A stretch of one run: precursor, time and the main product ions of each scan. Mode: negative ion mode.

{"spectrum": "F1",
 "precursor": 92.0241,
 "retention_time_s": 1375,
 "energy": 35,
 "mass_to_charge": [65.013, 92.024, 50.002],
 "RelativeIntensity": [1.000, 0.558, 0.056]}

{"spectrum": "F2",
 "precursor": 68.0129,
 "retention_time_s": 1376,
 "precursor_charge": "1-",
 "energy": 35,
 "mass_to_charge": [68.013, 50.002, 65.997],
 "RelativeIntensity": [1.000, 0.273, 0.033]}

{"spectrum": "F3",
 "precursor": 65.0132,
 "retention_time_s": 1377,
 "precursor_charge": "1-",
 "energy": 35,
 "mass_to_charge": [65.013, 64.005],
 "RelativeIntensity": [1.000, 0.028]}

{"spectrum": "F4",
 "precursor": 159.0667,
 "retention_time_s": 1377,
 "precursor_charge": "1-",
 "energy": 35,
 "mass_to_charge": [106.040, 78.918, 159.067, 132.056, 65.013, 74.993, 118.040, 119.048, 91.029, 132.019, 89.013, 93.053, 90.009, 116.024, 76.990, 133.040, 65.997, 66.009],
 "RelativeIntensity": [1.000, 0.738, 0.714, 0.545, 0.508, 0.383, 0.336, 0.174, 0.123, 0.114, 0.110, 0.106, 0.100, 0.090, 0.084, 0.073, 0.061, 0.059]}

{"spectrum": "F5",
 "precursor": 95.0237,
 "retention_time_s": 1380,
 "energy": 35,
 "mass_to_charge": [76.969, 95.024, 68.013],
 "RelativeIntensity": [1.000, 0.098, 0.069]}

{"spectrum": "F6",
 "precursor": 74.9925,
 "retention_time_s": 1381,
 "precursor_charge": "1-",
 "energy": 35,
 "mass_to_charge": [74.993],
 "RelativeIntensity": [1.000]}

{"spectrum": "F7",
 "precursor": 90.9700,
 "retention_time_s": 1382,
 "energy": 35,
 "mass_to_charge": [90.970, 50.002, 74.990, 64.018, 65.013, 68.998, 59.966, 59.986, 55.046],
 "RelativeIntensity": [1.000, 0.115, 0.095, 0.026, 0.014, 0.008, 0.008, 0.008, 0.008]}

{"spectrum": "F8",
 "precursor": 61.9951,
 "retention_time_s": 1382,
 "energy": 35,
 "mass_to_charge": [61.987, 61.995, 60.992],
 "RelativeIntensity": [1.000, 0.581, 0.008]}

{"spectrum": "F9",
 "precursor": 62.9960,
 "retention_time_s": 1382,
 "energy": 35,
 "mass_to_charge": [62.996, 60.992],
 "RelativeIntensity": [1.000, 0.005]}

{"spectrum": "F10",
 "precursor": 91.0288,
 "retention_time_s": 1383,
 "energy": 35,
 "mass_to_charge": [91.029, 50.002, 74.990, 64.018, 65.013, 59.966],
 "RelativeIntensity": [1.000, 0.223, 0.101, 0.048, 0.017, 0.009]}

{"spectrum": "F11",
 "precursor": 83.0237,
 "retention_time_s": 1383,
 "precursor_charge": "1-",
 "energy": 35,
 "mass_to_charge": [83.024, 65.013, 68.000, 65.997],
 "RelativeIntensity": [1.000, 0.025, 0.011, 0.009]}

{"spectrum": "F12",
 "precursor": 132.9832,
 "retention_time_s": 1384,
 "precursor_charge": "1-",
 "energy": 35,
 "mass_to_charge": [132.983, 74.993, 91.029, 65.013, 106.040, 93.000, 82.040, 92.032, 105.045, 67.029, 92.024, 65.997],
 "RelativeIntensity": [1.000, 0.086, 0.035, 0.033, 0.033, 0.013, 0.012, 0.011, 0.010, 0.009, 0.008, 0.007]}

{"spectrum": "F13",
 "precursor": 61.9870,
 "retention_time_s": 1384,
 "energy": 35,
 "mass_to_charge": [61.987, 61.995, 60.992],
 "RelativeIntensity": [1.000, 0.625, 0.011]}

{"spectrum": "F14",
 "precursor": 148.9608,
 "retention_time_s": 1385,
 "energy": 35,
 "mass_to_charge": [148.961, 74.993, 106.040],
 "RelativeIntensity": [1.000, 0.607, 0.057]}

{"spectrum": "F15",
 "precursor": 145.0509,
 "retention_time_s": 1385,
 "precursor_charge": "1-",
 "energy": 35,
 "mass_to_charge": [118.040, 145.051, 77.013, 65.013, 64.018, 105.032, 91.029, 104.024],
 "RelativeIntensity": [1.000, 0.496, 0.124, 0.066, 0.054, 0.040, 0.034, 0.032]}

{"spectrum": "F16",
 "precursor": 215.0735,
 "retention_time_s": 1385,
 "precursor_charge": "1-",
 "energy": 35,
 "mass_to_charge": [215.074, 66.965, 148.961, 149.116, 65.957, 147.100, 144.000, 144.008, 174.940, 93.053, 92.049, 142.997, 74.993, 138.039, 159.011, 132.983, 192.951, 158.007],
 "RelativeIntensity": [1.000, 0.220, 0.196, 0.127, 0.111, 0.082, 0.050, 0.047, 0.044, 0.040, 0.037, 0.036, 0.030, 0.029, 0.024, 0.024, 0.024, 0.021]}

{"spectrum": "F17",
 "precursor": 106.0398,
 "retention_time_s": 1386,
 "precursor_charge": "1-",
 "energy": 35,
 "mass_to_charge": [106.040, 65.013, 64.018, 79.029],
 "RelativeIntensity": [1.000, 0.145, 0.106, 0.009]}

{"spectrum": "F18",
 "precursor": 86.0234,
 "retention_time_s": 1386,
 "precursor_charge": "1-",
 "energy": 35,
 "mass_to_charge": [86.023, 58.029, 68.013, 59.013, 57.992, 70.073, 70.060, 73.088],
 "RelativeIntensity": [1.000, 0.039, 0.036, 0.026, 0.017, 0.013, 0.012, 0.012]}

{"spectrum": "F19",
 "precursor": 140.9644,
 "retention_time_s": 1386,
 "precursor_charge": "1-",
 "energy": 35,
 "mass_to_charge": [74.993, 63.961, 114.009, 99.055],
 "RelativeIntensity": [1.000, 0.046, 0.039, 0.032]}

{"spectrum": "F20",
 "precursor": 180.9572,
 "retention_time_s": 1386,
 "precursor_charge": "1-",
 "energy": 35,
 "mass_to_charge": [74.993, 140.965, 82.040, 158.975, 138.066, 154.040, 180.957, 109.040, 111.019, 65.997, 139.061, 124.051, 110.024, 58.029, 112.050, 110.034, 83.024, 97.040],
 "RelativeIntensity": [1.000, 0.449, 0.166, 0.151, 0.075, 0.074, 0.059, 0.052, 0.042, 0.041, 0.039, 0.039, 0.037, 0.036, 0.035, 0.034, 0.034, 0.034]}

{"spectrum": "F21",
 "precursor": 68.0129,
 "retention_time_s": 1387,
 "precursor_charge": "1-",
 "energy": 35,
 "mass_to_charge": [68.013, 50.002, 65.997],
 "RelativeIntensity": [1.000, 0.183, 0.033]}

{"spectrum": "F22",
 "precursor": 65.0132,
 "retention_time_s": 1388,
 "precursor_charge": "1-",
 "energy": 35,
 "mass_to_charge": [65.013, 64.005],
 "RelativeIntensity": [1.000, 0.031]}

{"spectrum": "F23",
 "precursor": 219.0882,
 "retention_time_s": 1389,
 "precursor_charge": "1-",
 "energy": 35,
 "mass_to_charge": [190.974, 219.088, 135.055, 192.077, 67.029, 134.035, 74.993, 148.051, 192.041, 189.078, 160.050, 178.061, 68.013, 151.051, 106.040, 123.019, 132.056, 86.030],
 "RelativeIntensity": [1.000, 0.961, 0.643, 0.621, 0.595, 0.594, 0.570, 0.524, 0.512, 0.495, 0.470, 0.435, 0.434, 0.431, 0.426, 0.411, 0.407, 0.397]}

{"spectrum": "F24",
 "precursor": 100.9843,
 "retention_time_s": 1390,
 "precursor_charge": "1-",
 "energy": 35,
 "mass_to_charge": [56.995, 74.993, 58.029, 60.992, 83.024, 72.957, 73.039, 76.018, 59.024, 93.887, 51.045],
 "RelativeIntensity": [1.000, 0.923, 0.922, 0.451, 0.150, 0.129, 0.123, 0.123, 0.115, 0.109, 0.105]}

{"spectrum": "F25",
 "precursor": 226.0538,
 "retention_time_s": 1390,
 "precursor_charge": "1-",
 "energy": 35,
 "mass_to_charge": [156.012, 57.033, 226.054, 141.001, 92.049, 219.108, 199.062, 93.033, 65.013, 63.961, 172.051],
 "RelativeIntensity": [1.000, 0.795, 0.539, 0.321, 0.075, 0.055, 0.053, 0.036, 0.033, 0.031, 0.031]}

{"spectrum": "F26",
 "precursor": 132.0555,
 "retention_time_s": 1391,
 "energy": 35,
 "mass_to_charge": [91.029, 132.056, 67.029, 105.045, 81.045, 65.013, 74.993, 64.018, 77.013, 59.013, 50.002, 106.040, 90.017],
 "RelativeIntensity": [1.000, 0.808, 0.646, 0.354, 0.212, 0.182, 0.105, 0.070, 0.049, 0.045, 0.040, 0.035, 0.034]}

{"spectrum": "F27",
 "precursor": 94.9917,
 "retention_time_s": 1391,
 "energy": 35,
 "mass_to_charge": [76.969, 94.992, 68.013, 78.918],
 "RelativeIntensity": [1.000, 0.901, 0.085, 0.031]}

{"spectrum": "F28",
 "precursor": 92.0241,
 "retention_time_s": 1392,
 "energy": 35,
 "mass_to_charge": [65.013, 92.024, 50.002],
 "RelativeIntensity": [1.000, 0.563, 0.053]}

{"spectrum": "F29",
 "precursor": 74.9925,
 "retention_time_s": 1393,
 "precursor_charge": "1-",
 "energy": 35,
 "mass_to_charge": [74.993],
 "RelativeIntensity": [1.000]}

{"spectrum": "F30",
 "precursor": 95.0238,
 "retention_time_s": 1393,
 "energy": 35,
 "mass_to_charge": [76.969, 95.024, 68.013, 78.918],
 "RelativeIntensity": [1.000, 0.136, 0.093, 0.036]}

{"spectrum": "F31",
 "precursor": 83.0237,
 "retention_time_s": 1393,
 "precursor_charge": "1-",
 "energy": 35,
 "mass_to_charge": [83.024, 65.013, 68.000, 65.997],
 "RelativeIntensity": [1.000, 0.032, 0.018, 0.011]}

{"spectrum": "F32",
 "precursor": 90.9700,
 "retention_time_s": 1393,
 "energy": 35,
 "mass_to_charge": [90.970, 50.002, 74.989, 64.018, 65.042, 64.005, 65.013, 65.017, 79.092, 59.968, 63.886],
 "RelativeIntensity": [1.000, 0.186, 0.097, 0.025, 0.012, 0.010, 0.010, 0.009, 0.009, 0.009, 0.007]}

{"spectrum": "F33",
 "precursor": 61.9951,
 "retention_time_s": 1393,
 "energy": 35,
 "mass_to_charge": [61.987, 61.995, 60.992],
 "RelativeIntensity": [1.000, 0.615, 0.011]}

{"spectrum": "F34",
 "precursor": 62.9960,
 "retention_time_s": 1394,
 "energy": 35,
 "mass_to_charge": [62.996, 60.992],
 "RelativeIntensity": [1.000, 0.005]}

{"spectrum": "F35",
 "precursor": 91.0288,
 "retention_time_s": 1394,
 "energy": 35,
 "mass_to_charge": [91.029, 50.002, 74.990, 64.018, 65.013, 64.005],
 "RelativeIntensity": [1.000, 0.241, 0.109, 0.039, 0.019, 0.010]}

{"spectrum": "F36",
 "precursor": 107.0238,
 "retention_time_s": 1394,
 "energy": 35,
 "mass_to_charge": [65.013, 65.997, 66.009, 64.005],
 "RelativeIntensity": [1.000, 0.122, 0.057, 0.050]}

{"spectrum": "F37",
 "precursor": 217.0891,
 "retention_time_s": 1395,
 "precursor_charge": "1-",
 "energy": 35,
 "mass_to_charge": [190.062, 150.958, 74.993, 148.051, 65.997, 203.936, 106.040, 65.013, 109.039, 134.035, 160.051, 119.024, 175.062, 190.072, 121.039, 76.990, 203.947, 133.040],
 "RelativeIntensity": [1.000, 0.639, 0.576, 0.558, 0.466, 0.375, 0.359, 0.357, 0.351, 0.343, 0.338, 0.310, 0.303, 0.302, 0.296, 0.281, 0.275, 0.255]}

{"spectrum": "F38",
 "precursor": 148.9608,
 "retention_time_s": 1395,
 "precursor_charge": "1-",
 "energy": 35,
 "mass_to_charge": [148.961, 74.993, 106.040, 122.035, 65.997, 121.051, 122.024, 107.024],
 "RelativeIntensity": [1.000, 0.521, 0.074, 0.024, 0.022, 0.019, 0.018, 0.017]}

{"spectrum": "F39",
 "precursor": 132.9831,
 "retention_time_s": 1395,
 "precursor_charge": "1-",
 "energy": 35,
 "mass_to_charge": [132.983, 74.993, 91.029, 65.013, 106.040, 105.045, 82.040, 92.024, 93.000, 67.029, 64.018, 92.032, 106.029, 65.997, 92.013],
 "RelativeIntensity": [1.000, 0.090, 0.044, 0.035, 0.035, 0.015, 0.014, 0.013, 0.013, 0.012, 0.010, 0.008, 0.006, 0.006, 0.005]}

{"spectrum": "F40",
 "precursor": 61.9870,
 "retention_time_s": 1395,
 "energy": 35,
 "mass_to_charge": [61.987, 61.995, 60.992],
 "RelativeIntensity": [1.000, 0.575, 0.013]}

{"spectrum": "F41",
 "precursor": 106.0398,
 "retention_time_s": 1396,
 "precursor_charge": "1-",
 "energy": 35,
 "mass_to_charge": [106.040, 65.013, 64.018, 79.029],
 "RelativeIntensity": [1.000, 0.143, 0.097, 0.009]}

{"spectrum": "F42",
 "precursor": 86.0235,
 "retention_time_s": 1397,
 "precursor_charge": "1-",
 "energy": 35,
 "mass_to_charge": [86.023, 57.992, 58.029, 59.013, 68.013, 72.892, 73.076, 67.063, 73.058, 59.035],
 "RelativeIntensity": [1.000, 0.030, 0.029, 0.028, 0.026, 0.011, 0.009, 0.009, 0.008, 0.008]}

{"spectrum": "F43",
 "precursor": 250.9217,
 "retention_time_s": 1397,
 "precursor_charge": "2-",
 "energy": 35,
 "mass_to_charge": [276.942, 268.965, 224.942, 237.932, 215.937, 238.433, 225.443, 250.923, 202.947, 237.904, 237.920, 228.927, 218.376, 216.437, 259.927, 218.363, 211.963, 211.953],
 "RelativeIntensity": [1.000, 0.882, 0.850, 0.667, 0.463, 0.393, 0.372, 0.351, 0.333, 0.301, 0.236, 0.227, 0.226, 0.226, 0.202, 0.163, 0.163, 0.161]}

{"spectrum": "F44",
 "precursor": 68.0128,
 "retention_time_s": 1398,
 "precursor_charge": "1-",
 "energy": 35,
 "mass_to_charge": [68.013, 50.002, 65.997],
 "RelativeIntensity": [1.000, 0.316, 0.034]}

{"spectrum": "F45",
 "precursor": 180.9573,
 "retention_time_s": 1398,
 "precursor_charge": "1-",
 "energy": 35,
 "mass_to_charge": [74.993, 140.965, 158.975, 82.040, 154.040, 124.051, 180.957, 138.067, 110.035, 65.997, 65.013, 139.050, 68.013],
 "RelativeIntensity": [1.000, 0.434, 0.140, 0.088, 0.068, 0.046, 0.046, 0.040, 0.038, 0.033, 0.033, 0.032, 0.032]}

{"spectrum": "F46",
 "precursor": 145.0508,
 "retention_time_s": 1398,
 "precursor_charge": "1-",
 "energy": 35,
 "mass_to_charge": [118.040, 145.051, 77.013, 65.013, 91.029, 64.018, 104.024, 105.032, 119.024],
 "RelativeIntensity": [1.000, 0.595, 0.115, 0.100, 0.055, 0.049, 0.048, 0.048, 0.035]}

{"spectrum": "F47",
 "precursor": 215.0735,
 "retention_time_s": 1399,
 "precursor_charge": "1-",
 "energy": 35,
 "mass_to_charge": [215.074, 66.965, 148.961, 149.115, 65.957, 147.100, 144.000, 93.053, 144.008, 142.996, 174.940, 138.039, 192.951, 92.049, 159.011, 188.046, 132.983, 65.013],
 "RelativeIntensity": [1.000, 0.240, 0.166, 0.138, 0.125, 0.088, 0.053, 0.047, 0.045, 0.035, 0.035, 0.033, 0.026, 0.024, 0.023, 0.023, 0.022, 0.020]}

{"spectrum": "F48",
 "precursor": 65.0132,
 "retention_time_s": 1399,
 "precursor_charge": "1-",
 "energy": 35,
 "mass_to_charge": [65.013, 64.005],
 "RelativeIntensity": [1.000, 0.030]}

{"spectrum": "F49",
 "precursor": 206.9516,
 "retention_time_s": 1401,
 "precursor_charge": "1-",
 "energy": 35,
 "mass_to_charge": [206.952, 132.983, 74.993, 109.039, 180.077, 65.997, 82.040, 136.051, 188.941],
 "RelativeIntensity": [1.000, 0.073, 0.009, 0.007, 0.007, 0.006, 0.006, 0.006, 0.005]}

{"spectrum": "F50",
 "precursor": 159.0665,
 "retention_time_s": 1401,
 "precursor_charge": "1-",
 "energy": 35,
 "mass_to_charge": [106.040, 159.067, 78.918, 132.056, 65.013, 74.993, 118.040, 132.019, 89.013, 119.048, 116.024, 91.029, 90.008, 133.039, 133.051, 65.997, 93.053, 105.045],
 "RelativeIntensity": [1.000, 0.668, 0.631, 0.555, 0.521, 0.355, 0.258, 0.172, 0.172, 0.151, 0.133, 0.129, 0.109, 0.096, 0.086, 0.077, 0.070, 0.066]}

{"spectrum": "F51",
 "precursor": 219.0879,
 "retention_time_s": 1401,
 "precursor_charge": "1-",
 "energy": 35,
 "mass_to_charge": [219.088, 74.993, 121.040, 82.040, 136.051, 65.997, 148.050, 68.013, 162.066, 160.051, 150.066, 192.040, 134.035, 177.077, 190.974, 135.055, 91.029, 65.013],
 "RelativeIntensity": [1.000, 0.597, 0.523, 0.514, 0.513, 0.493, 0.492, 0.479, 0.472, 0.466, 0.464, 0.458, 0.455, 0.452, 0.425, 0.391, 0.376, 0.369]}

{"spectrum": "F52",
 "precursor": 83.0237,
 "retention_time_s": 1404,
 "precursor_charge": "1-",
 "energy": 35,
 "mass_to_charge": [83.024, 65.013, 68.000, 65.997, 56.000],
 "RelativeIntensity": [1.000, 0.039, 0.018, 0.010, 0.005]}

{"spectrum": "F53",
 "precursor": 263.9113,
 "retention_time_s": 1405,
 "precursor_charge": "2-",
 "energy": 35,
 "mass_to_charge": [224.943, 250.923, 237.932, 215.937, 259.927, 238.433, 263.913, 259.428, 225.443, 250.911, 202.948, 220.004, 237.920, 251.423, 228.927, 250.412, 216.438, 260.428],
 "RelativeIntensity": [1.000, 0.830, 0.805, 0.554, 0.518, 0.406, 0.391, 0.355, 0.339, 0.328, 0.319, 0.307, 0.296, 0.217, 0.211, 0.186, 0.182, 0.182]}

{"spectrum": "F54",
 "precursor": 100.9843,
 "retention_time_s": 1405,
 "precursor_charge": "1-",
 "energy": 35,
 "mass_to_charge": [58.029, 74.992, 56.995, 83.024, 60.992, 57.033, 57.992, 59.024, 73.040, 59.032, 63.993, 59.012, 63.955, 63.928, 71.013],
 "RelativeIntensity": [1.000, 0.313, 0.274, 0.173, 0.144, 0.133, 0.121, 0.117, 0.094, 0.084, 0.081, 0.079, 0.071, 0.070, 0.068]}

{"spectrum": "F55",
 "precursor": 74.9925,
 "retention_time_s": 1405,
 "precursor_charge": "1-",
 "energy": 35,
 "mass_to_charge": [74.993],
 "RelativeIntensity": [1.000]}

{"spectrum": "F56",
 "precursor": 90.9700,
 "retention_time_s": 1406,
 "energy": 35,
 "mass_to_charge": [90.970, 50.002, 74.990, 64.018, 65.013, 69.878, 83.088, 66.957, 60.982, 59.906, 54.990, 87.036],
 "RelativeIntensity": [1.000, 0.167, 0.090, 0.031, 0.017, 0.011, 0.010, 0.009, 0.009, 0.009, 0.009, 0.009]}

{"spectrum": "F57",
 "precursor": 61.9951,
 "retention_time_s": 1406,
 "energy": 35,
 "mass_to_charge": [61.987, 61.995, 60.992],
 "RelativeIntensity": [1.000, 0.676, 0.012]}

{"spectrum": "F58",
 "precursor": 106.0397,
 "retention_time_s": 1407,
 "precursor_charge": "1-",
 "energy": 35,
 "mass_to_charge": [106.040, 65.013, 64.018, 79.029, 65.997],
 "RelativeIntensity": [1.000, 0.169, 0.113, 0.010, 0.006]}

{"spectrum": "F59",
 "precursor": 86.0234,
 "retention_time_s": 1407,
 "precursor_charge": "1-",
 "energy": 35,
 "mass_to_charge": [86.023, 68.013, 58.029, 57.992, 59.013, 58.005, 61.906],
 "RelativeIntensity": [1.000, 0.034, 0.034, 0.025, 0.020, 0.012, 0.012]}

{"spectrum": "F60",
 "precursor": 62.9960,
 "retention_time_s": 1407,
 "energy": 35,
 "mass_to_charge": [62.996, 60.992],
 "RelativeIntensity": [1.000, 0.006]}

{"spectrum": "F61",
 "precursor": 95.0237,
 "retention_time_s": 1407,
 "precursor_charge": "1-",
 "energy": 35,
 "mass_to_charge": [76.969, 95.024, 68.013, 78.918],
 "RelativeIntensity": [1.000, 0.202, 0.143, 0.048]}

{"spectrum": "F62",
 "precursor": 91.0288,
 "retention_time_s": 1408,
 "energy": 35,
 "mass_to_charge": [91.029, 50.002, 74.989, 64.018, 65.013, 64.918],
 "RelativeIntensity": [1.000, 0.251, 0.104, 0.045, 0.024, 0.012]}

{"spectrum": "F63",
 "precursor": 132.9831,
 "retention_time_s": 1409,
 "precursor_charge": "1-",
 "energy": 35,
 "mass_to_charge": [132.983, 74.993, 91.029, 106.040, 65.013, 105.045, 82.040, 92.032, 93.000, 67.029, 92.024, 65.997, 64.018, 68.024, 92.013, 81.044, 90.008, 106.029],
 "RelativeIntensity": [1.000, 0.087, 0.063, 0.043, 0.041, 0.017, 0.016, 0.016, 0.015, 0.014, 0.014, 0.012, 0.011, 0.010, 0.008, 0.007, 0.007, 0.006]}

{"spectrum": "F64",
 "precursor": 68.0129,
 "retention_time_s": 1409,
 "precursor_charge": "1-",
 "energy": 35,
 "mass_to_charge": [68.013, 50.002, 65.997],
 "RelativeIntensity": [1.000, 0.374, 0.031]}

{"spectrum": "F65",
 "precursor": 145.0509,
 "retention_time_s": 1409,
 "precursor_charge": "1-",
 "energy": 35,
 "mass_to_charge": [118.040, 145.051, 77.013, 65.013, 104.024, 91.029, 64.018, 105.032, 90.008, 119.024],
 "RelativeIntensity": [1.000, 0.512, 0.110, 0.097, 0.060, 0.050, 0.047, 0.044, 0.044, 0.041]}

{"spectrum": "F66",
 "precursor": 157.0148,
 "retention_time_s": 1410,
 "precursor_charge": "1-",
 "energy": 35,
 "mass_to_charge": [157.015, 90.970, 93.053, 130.040, 65.013, 115.029, 92.049, 74.993, 89.013, 91.029, 79.980, 116.024, 78.972, 133.984],
 "RelativeIntensity": [1.000, 0.744, 0.608, 0.514, 0.180, 0.159, 0.156, 0.117, 0.089, 0.078, 0.062, 0.052, 0.049, 0.035]}

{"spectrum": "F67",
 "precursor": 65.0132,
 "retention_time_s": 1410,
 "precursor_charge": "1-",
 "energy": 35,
 "mass_to_charge": [65.013, 64.005],
 "RelativeIntensity": [1.000, 0.038]}

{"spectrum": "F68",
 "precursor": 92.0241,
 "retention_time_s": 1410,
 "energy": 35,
 "mass_to_charge": [65.013, 92.024, 50.002],
 "RelativeIntensity": [1.000, 0.488, 0.052]}

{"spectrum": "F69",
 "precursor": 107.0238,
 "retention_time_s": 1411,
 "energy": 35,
 "mass_to_charge": [65.013, 65.997, 64.005, 66.009],
 "RelativeIntensity": [1.000, 0.155, 0.076, 0.049]}

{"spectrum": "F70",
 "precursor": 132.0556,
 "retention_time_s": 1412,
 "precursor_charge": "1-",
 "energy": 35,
 "mass_to_charge": [91.029, 132.056, 67.029, 105.045, 65.013, 81.045, 59.013, 64.018, 74.993, 77.013, 50.002, 58.029],
 "RelativeIntensity": [1.000, 0.824, 0.625, 0.305, 0.175, 0.170, 0.075, 0.072, 0.071, 0.069, 0.049, 0.031]}

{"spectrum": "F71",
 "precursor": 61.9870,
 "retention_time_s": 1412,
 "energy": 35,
 "mass_to_charge": [61.987, 61.995, 60.992],
 "RelativeIntensity": [1.000, 0.611, 0.010]}

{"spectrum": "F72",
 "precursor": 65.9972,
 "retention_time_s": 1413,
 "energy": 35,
 "mass_to_charge": [66.008, 65.997, 66.034],
 "RelativeIntensity": [1.000, 0.871, 0.005]}

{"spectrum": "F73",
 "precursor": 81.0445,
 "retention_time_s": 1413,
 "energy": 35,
 "mass_to_charge": [81.045, 65.013, 64.018],
 "RelativeIntensity": [1.000, 0.173, 0.048]}

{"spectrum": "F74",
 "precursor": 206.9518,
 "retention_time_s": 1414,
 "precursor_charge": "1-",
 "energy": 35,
 "mass_to_charge": [206.952, 132.983, 109.040, 82.040, 65.997, 180.041, 164.046, 74.993, 180.077, 150.066, 188.941, 136.051, 68.013, 122.035, 137.035, 123.055, 111.019, 148.050],
 "RelativeIntensity": [1.000, 0.068, 0.015, 0.011, 0.011, 0.009, 0.009, 0.009, 0.008, 0.008, 0.008, 0.008, 0.007, 0.007, 0.007, 0.006, 0.006, 0.006]}

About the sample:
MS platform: Q Exactive
Material: marine particulate matter on filter
Dose: 90 nM
Latitude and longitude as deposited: 48.15 N, 123.01 W
Treatment: 13C7,15N-labelled homarine
Time: 12 hours
Method: HILIC negative mode DDA
Setting: Puget Sound seawater, 8 m depth, summer
Dataset: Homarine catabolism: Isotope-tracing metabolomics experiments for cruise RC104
